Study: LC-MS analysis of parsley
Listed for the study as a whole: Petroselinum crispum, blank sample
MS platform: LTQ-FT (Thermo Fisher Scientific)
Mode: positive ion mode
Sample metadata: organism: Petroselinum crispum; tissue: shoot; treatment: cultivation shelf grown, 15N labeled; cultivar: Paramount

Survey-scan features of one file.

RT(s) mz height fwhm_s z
1928 364.1960 4.6e5 26 1
1928 715.3137 3.4e5 22 1
1928 693.3319 2.8e5 14 1
1928 392.2274 2.7e5 26 1
1928 731.2877 2.3e5 17 1
1928 347.1695 2.2e5 22 1
1928 385.1254 2.2e5 26 1
1950 419.1234 2.4e5 26 -
1971 617.2278 9.4e5 15 1
1971 326.1441 6.1e5 34 1
1971 634.2545 5.3e5 15 1
1971 291.1072 3.6e5 38 1
1971 557.1707 2.7e5 15 1
1971 655.1832 2.5e5 34 1
1996 450.1965 3.9e5 36 1
2019 657.2637 6.7e5 23 1
2019 207.0910 3.3e5 23 1
2023 689.3275 3.4e5 18 -
2023 819.2581 2.4e5 18 -
2027 483.2425 4.2e5 23 1
2027 451.1803 2.5e5 28 1
2032 653.2330 2.3e5 23 -
2037 613.1756 1.4e6 30 1
2037 595.1646 5.6e5 26 1
2052 464.1758 4.9e5 34 -
2052 339.0918 3.7e5 34 1
2052 832.3432 2.5e5 25 1
2052 893.2903 2.3e5 26 -
2055 625.1758 5.3e5 21 1
2062 754.3691 1.3e6 17 1
2062 386.2016 1.1e6 31 1
2062 501.2171 4.8e5 17 1
2062 633.2594 3.4e5 14 1
2062 775.2997 2.4e5 17 1
2062 369.1752 2.4e5 27 1
2062 295.1021 2.3e5 31 1
2065 407.1309 2.1e5 27 1
2096 649.2909 4.2e5 23 1
2098 325.1489 3.8e5 23 1
2098 611.1601 2.7e5 24 1
2098 342.1755 2.6e5 23 1
2120 597.1805 3.4e5 26 1
2139 398.2016 2.6e5 23 1
2139 963.2737 2.5e5 13 -
2152 545.2484 6.1e5 29 1
2152 463.1230 2.9e5 25 1
2156 489.2003 5.6e5 20 1
2164 611.1600 2.3e6 23 1
2171 344.1337 5.0e5 34 1
2175 485.2222 3.8e6 43 1
2175 969.4382 2.2e5 27 1
2179 817.2179 8.9e5 15 1
2186 489.1858 5.9e5 20 1
2190 641.1705 3.1e6 21 1
2203 355.1019 3.9e5 35 -
2207 595.1653 3.9e6 26 1
2216 787.2064 4.0e6 21 1
2225 757.1970 4.0e5 22 1
2239 420.1862 1.2e6 25 1
2239 822.3392 1.0e6 17 1
2239 535.2021 2.5e5 17 1
2239 448.2177 2.4e5 20 1
2246 759.2657 8.6e5 17 1
2246 801.2233 4.4e5 17 1
2253 357.1130 8.5e5 18 1
2253 339.1040 2.2e5 18 -
2256 697.1599 6.2e6 23 1
2256 797.3390 2.1e5 16 1
2260 519.2431 9.1e5 16 1
2263 831.2327 2.2e6 17 1
2263 441.2328 8.7e5 17 1
2263 309.1906 3.8e5 17 1
2263 387.2011 3.7e5 16 1
2263 458.2595 2.6e5 17 1
2286 727.1708 9.5e6 22 1
2286 1453.3415 2.5e5 18 1
2289 521.2013 9.5e5 30 1
2291 771.2120 1.9e6 17 1
2296 406.2433 2.3e5 17 1
2299 441.2327 2.8e6 23 1
2299 309.1906 5.4e5 23 1
2299 458.2594 3.5e5 23 1
2299 881.4580 2.1e5 12 1
2312 801.2227 1.3e7 17 1
2315 333.1905 5.0e5 21 1
2320 463.1398 2.8e5 25 1
2324 430.2280 3.4e5 17 -
2328 771.2121 1.4e6 21 1
2332 697.1602 2.9e6 23 1
2332 535.1076 2.8e5 19 1
2336 387.2010 4.2e6 19 1
2336 773.3953 8.2e5 15 1
2336 432.2588 2.7e5 19 1
2336 207.1378 2.1e5 19 -
2339 463.2170 2.8e5 18 1
2349 727.1709 1.0e6 19 1
2356 501.1726 2.2e5 26 1
2373 389.2167 6.7e5 17 1
2379 571.2230 5.0e5 33 1
2379 482.2594 3.4e5 18 1
2379 465.2325 3.2e5 18 1
2388 453.1882 1.8e6 22 1
2391 499.2380 9.9e5 23 1
2391 413.1076 2.8e5 28 -
2410 783.1600 2.6e6 23 1
2410 389.2167 7.0e5 19 1
2415 363.1647 8.0e5 23 1
2424 629.2645 5.6e5 27 1
2432 413.1076 9.8e5 34 1
2432 430.1341 2.6e5 30 1
2436 813.1707 1.4e6 20 1
2436 645.2601 1.1e6 24 1
2436 340.1599 3.7e5 29 1
2436 305.1228 3.6e5 29 1
2436 662.2855 2.8e5 20 1
2436 571.1856 2.5e5 24 1
2440 499.2383 3.9e5 20 1
2448 497.1779 3.6e5 22 1
2454 434.2015 3.4e5 22 1
2458 455.2484 5.1e5 40 1
2458 474.2543 4.2e5 23 1
2458 502.2854 3.0e5 18 -
2480 681.1654 2.4e5 21 1
2484 553.2483 2.8e5 21 -
2489 549.1401 3.9e5 16 1
2492 441.2326 4.1e5 32 1
2503 363.1645 3.9e5 22 1
2510 599.1963 1.9e6 17 1
2510 344.1337 6.0e5 28 -
2510 455.2484 4.4e5 20 1
2510 653.2071 3.4e5 25 1
2514 401.1801 3.3e5 21 1
2514 327.1070 3.1e5 28 1
2514 436.2173 2.4e5 21 -
2520 473.2014 7.0e5 27 1
2524 457.1828 6.1e5 20 -
2524 413.1083 3.4e5 33 1
2534 611.1602 2.1e6 18 1
2543 829.2173 2.8e5 18 1
2543 727.2078 2.3e5 33 1
2552 549.2542 1.7e6 19 1
2562 581.1498 3.2e5 19 1
2562 641.2157 2.2e5 22 2
2568 608.2184 6.1e5 19 1
2568 429.1389 4.7e5 19 1
2571 503.1908 2.5e6 19 1
2571 471.1497 5.7e5 34 -
2574 705.2510 9.4e5 17 1
2574 1211.4340 2.6e5 13 1
2574 538.2284 2.1e5 19 1
2577 691.2359 2.0e7 15 1
2577 690.2390 6.3e5 15 -
2581 735.2254 1.3e6 16 1
2585 845.3385 4.0e5 18 1
2600 697.1989 2.6e5 14 -
2605 395.1910 5.1e5 45 -
2605 723.2550 2.3e5 35 -
2609 483.2605 3.7e5 17 2
2613 503.2484 6.9e5 22 1
2613 374.1442 2.7e5 26 1
2613 371.2059 2.4e5 16 -
2613 499.1815 2.2e5 21 -
2622 735.2247 3.7e6 22 1
2622 721.2465 2.0e6 35 1
2626 349.0707 4.1e5 26 1
2644 699.2645 2.1e5 30 1
2648 694.2184 7.4e5 25 1
2648 677.1922 7.3e5 25 1
2648 497.1138 4.0e5 25 1
2648 659.1814 3.0e5 25 1
2660 681.1613 5.9e5 23 1
2664 787.2094 1.3e6 19 1
2668 505.2639 2.4e6 15 1
2668 373.2217 5.1e5 15 1
2671 813.2077 5.3e5 37 1
2671 765.2366 3.3e5 18 1
2683 433.1125 4.7e5 16 1
2683 783.2423 3.1e5 19 1
2687 695.1455 4.2e5 18 1
2687 857.3038 2.3e5 18 1
2690 817.2187 7.7e5 24 1
2694 413.1076 2.4e6 30 1
2694 825.2075 2.2e6 16 1
2694 430.1339 8.0e5 30 1
2694 845.2702 5.9e5 16 1
2694 661.1610 4.9e5 16 1
2694 433.1702 4.5e5 23 1
2694 842.2359 4.3e5 13 1
2694 497.1135 4.1e5 16 1
2694 249.0604 3.5e5 30 -
2700 883.2489 2.2e6 22 1
2700 719.2021 1.1e6 25 1
2700 635.2541 6.3e5 22 1
2700 555.1557 5.3e5 25 1
2700 903.3129 2.5e5 18 1
2700 271.0811 2.2e5 21 -
2703 471.1494 7.9e6 21 1
2703 307.1021 3.7e6 21 1
2703 777.2444 2.1e6 21 1
2703 488.1761 2.0e6 25 1
2703 325.1127 7.8e5 21 1
2703 900.2770 5.6e5 18 1
2703 516.2078 4.9e5 28 1
2703 348.1286 4.5e5 21 1
2703 631.2075 3.0e5 21 1
2703 509.1055 2.7e5 25 -
2706 941.2914 3.0e6 21 1
2706 613.1974 9.9e5 21 1
2706 667.1496 9.7e5 15 1
2706 958.3178 8.8e5 21 1
2706 289.0916 5.9e5 21 -
2706 697.1603 4.3e5 15 1
2706 995.2102 2.3e5 21 -
2712 669.2703 9.8e5 18 1
2715 1035.2973 1.5e6 12 1
2715 977.2538 5.6e5 12 -
2715 589.1913 2.9e5 21 -
2724 565.1543 3.9e7 27 1
2724 271.0599 1.6e6 24 1
2733 1129.3030 7.1e6 33 1
2742 371.2063 2.3e5 15 -
2745 993.2869 5.5e5 18 1
2749 429.1389 8.3e5 21 1
2749 873.2094 3.7e5 17 1
2749 446.1652 2.8e5 17 1
2751 599.1972 3.8e5 15 1
2760 699.2804 8.6e5 27 1
2760 1159.3150 6.3e5 22 1
2760 697.2647 2.4e5 21 -
2789 595.1653 1.7e7 23 1
2792 1189.3248 4.4e6 23 1
2792 301.0704 7.0e5 23 1
2803 373.2217 6.0e5 20 1
2803 438.2330 2.7e5 20 -
2811 619.2598 2.2e5 16 -
2815 651.1549 7.4e6 18 1
2823 667.2536 4.1e5 18 1
2823 593.2801 2.6e5 18 1
2826 566.1586 2.2e5 55 1
2837 433.1125 2.6e6 21 1
2841 737.2289 5.2e5 20 1
2846 681.2693 5.3e5 18 -
2846 682.2849 4.7e5 18 -
2850 683.2856 3.4e6 18 1
2853 521.1289 3.2e5 14 1
2856 937.4502 1.5e6 13 1
2856 1119.3776 1.1e6 10 1
2856 339.0920 7.2e5 17 1
2856 486.2544 5.4e5 17 1
2856 954.4768 2.2e5 10 -
2858 469.2279 1.4e6 13 1
2860 1303.3141 1.3e6 47 1
2869 651.1541 8.7e7 27 1
2869 271.0601 1.5e6 27 1
2877 650.9605 2.2e5 23 -
2887 1301.3079 4.1e6 44 1
2900 599.2253 1.5e7 27 1
2900 1331.3184 1.4e6 21 1
2900 598.2281 3.9e5 27 -
2900 643.2151 2.6e5 30 -
2907 463.1240 2.7e5 16 -
2914 457.2068 1.4e6 16 1
2917 613.2406 3.2e5 30 1
2923 1361.3274 2.8e6 38 1
2923 301.0704 6.6e5 38 1
2926 681.1654 3.2e7 41 1
2926 446.1654 1.7e6 25 1
2926 474.1972 4.4e5 21 1
2926 551.1395 3.3e5 24 1
2926 467.0946 2.5e5 25 -
2930 429.1389 2.3e6 25 1
2930 1109.2983 1.4e6 29 1
2930 857.2709 1.3e6 18 1
2930 677.1924 9.7e5 18 1
2930 411.1282 9.5e5 25 1
2930 874.2967 8.1e5 18 1
2930 393.1176 6.1e5 25 1
2930 497.1142 4.7e5 18 -
2930 659.1815 3.1e5 18 -
2934 728.3418 3.4e5 19 -
2938 683.2855 2.5e7 19 1
2938 682.2874 2.9e6 19 -
2938 525.2144 4.1e5 19 1
2938 651.2577 4.0e5 19 1
2938 721.2428 2.3e5 19 1
2941 643.2151 4.4e6 23 1
2956 737.1554 8.5e6 21 1
2956 681.2727 7.6e5 21 -
2965 459.2223 1.8e6 17 1
2969 665.2078 1.4e6 17 1
2973 651.1554 2.1e6 61 1
2973 823.2292 1.1e6 18 1
2978 609.3477 2.1e5 22 1
2982 449.2379 2.5e5 22 -
2990 609.1808 3.3e5 16 1
3002 519.1126 1.3e7 23 1
3002 1037.2197 1.6e6 14 1
3002 271.0599 5.6e5 23 1
3005 741.2022 2.1e5 19 1
3009 767.1666 8.0e5 43 1
3013 613.2702 2.0e6 19 1
3013 630.2955 4.4e5 19 1
3013 483.1340 3.9e5 19 1
3017 555.2282 4.1e5 20 1
3017 425.0924 2.7e5 24 1
3017 572.2549 2.3e5 24 1
3021 711.1909 3.6e5 20 1
3025 599.2254 2.7e5 25 1
3034 679.1894 3.0e5 39 -
3034 512.2696 2.1e5 18 1
3034 339.0918 2.1e5 18 -
3038 737.1941 8.6e5 22 1
3038 483.1343 2.9e5 18 -
3038 501.1444 2.5e5 18 1
3038 654.2941 2.1e5 18 1
3047 681.2693 3.9e6 20 1
3047 680.2699 4.6e5 15 -
3047 697.2672 3.9e5 23 1
3047 663.2592 3.6e5 20 1
3055 421.2063 2.5e5 17 1
3058 549.1236 4.8e6 39 1
3058 1097.2420 4.1e5 14 1
3058 301.0703 2.3e5 39 1
3061 593.2078 3.9e5 18 1
3061 610.2337 2.3e5 18 -
3064 779.2022 2.6e5 19 1
3074 857.2134 4.4e5 25 1
3079 811.3327 2.7e5 25 1
3098 466.2643 3.2e5 28 1
3103 751.2079 3.0e6 19 1
3103 607.1654 1.0e6 16 1
3103 693.1660 7.7e5 19 1
3103 890.4986 2.1e5 16 1
3107 866.4962 1.2e6 19 1
3107 557.2802 9.6e5 15 1
3107 442.2643 8.8e5 19 1
3107 689.3226 7.9e5 15 -
3107 425.2379 5.4e5 19 1
3107 849.4695 4.7e5 15 1
3107 717.4266 3.2e5 19 -
3107 821.3645 3.0e5 15 -
3107 295.1020 2.7e5 24 -
3107 293.1957 2.4e5 19 -
3107 452.1979 2.1e5 19 2
3110 664.3131 3.5e5 19 2
3118 721.2329 3.2e6 21 1
3118 425.0924 5.1e5 20 1
3118 598.2703 2.3e5 17 -
3122 695.1818 1.7e6 23 1
3136 531.2513 2.2e5 20 -
3141 827.2023 1.3e6 25 1
3141 793.2178 3.7e5 20 1
3151 797.1916 1.2e6 26 1
3151 535.1886 4.0e5 21 1
3151 781.2171 2.6e5 21 1
3162 849.2441 3.2e5 44 1
3175 865.3477 2.2e5 16 1
3189 1021.3174 5.4e5 20 1
3194 635.1599 9.4e5 21 1
3213 575.1392 2.1e5 29 1
3219 865.3493 4.3e5 24 1
3219 805.2186 2.4e5 24 1
3228 655.1648 3.5e5 25 1
3233 807.2326 5.9e6 19 1
3238 635.1985 2.4e5 15 -
3257 509.2012 3.1e5 19 1
3267 625.1547 1.1e6 24 1
3267 951.3487 4.7e5 38 1
3267 309.0965 2.3e5 24 -
3276 665.2748 1.1e6 19 1
3276 837.2426 3.0e5 28 1
3285 623.2645 3.0e5 19 1
3298 528.3015 2.5e5 16 1
3307 654.0901 3.6e5 33 -
3309 559.1442 8.0e6 29 1
3309 395.0968 1.9e6 29 1
3309 617.1861 1.6e6 26 1
3309 1117.2808 1.4e6 23 1
3309 951.3496 1.0e6 20 1
3309 576.1706 9.6e5 29 1
3309 453.1390 3.9e5 26 1
3309 1175.3246 3.7e5 20 1
3309 1134.3086 2.2e5 27 1
3309 634.2124 2.2e5 30 1
3312 747.2497 5.2e5 17 1
3316 413.1076 3.2e5 29 1
3331 665.2754 2.6e5 30 1
3336 821.2476 2.4e5 19 -
3352 671.1052 2.8e5 24 1
3355 634.2124 2.9e6 31 -
3355 1250.3921 7.3e5 21 1
3355 644.1451 3.4e5 18 2
3355 655.1413 3.3e5 26 1
3355 952.2384 2.4e5 10 2
3355 639.1675 2.4e5 26 1
3358 617.1859 1.2e7 23 1
3358 1233.3662 3.9e6 21 1
3358 1069.3189 2.4e6 21 1
3360 453.1389 7.2e6 23 1
3360 471.1495 4.1e6 23 1
